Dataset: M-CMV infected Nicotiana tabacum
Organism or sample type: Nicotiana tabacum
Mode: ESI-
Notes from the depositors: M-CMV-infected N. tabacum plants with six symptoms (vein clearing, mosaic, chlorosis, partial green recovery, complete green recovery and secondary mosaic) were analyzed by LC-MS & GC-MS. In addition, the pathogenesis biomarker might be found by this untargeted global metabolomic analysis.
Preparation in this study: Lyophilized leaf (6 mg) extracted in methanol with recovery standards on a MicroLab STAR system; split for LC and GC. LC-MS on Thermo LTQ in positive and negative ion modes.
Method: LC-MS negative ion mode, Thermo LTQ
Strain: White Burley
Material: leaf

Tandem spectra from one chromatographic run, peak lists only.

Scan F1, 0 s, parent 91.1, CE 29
90.8 (100)
89.9 (8)

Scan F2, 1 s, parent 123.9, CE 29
123.9 (54)
104.8 (8)
103.9 (7)
79.6 (83)
61.7 (100)

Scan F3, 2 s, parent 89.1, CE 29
88.7 (100)
59.0 (1)

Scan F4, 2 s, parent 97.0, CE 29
96.8 (100)
52.7 (4)

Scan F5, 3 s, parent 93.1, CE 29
92.8 (100)
90.0 (1)
72.9 (1)

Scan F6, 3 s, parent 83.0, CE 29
82.7 (100)

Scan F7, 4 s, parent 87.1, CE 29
86.6 (100)

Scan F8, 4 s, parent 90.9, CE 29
90.7 (100)
90.1 (12)

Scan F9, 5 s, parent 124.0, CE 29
123.9 (30)
104.9 (8)
103.8 (3)
79.7 (66)
61.6 (100)

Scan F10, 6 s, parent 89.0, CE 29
88.8 (100)
87.8 (7)

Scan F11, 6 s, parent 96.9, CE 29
96.8 (100)
52.7 (4)

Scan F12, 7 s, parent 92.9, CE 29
92.8 (100)
91.7 (6)
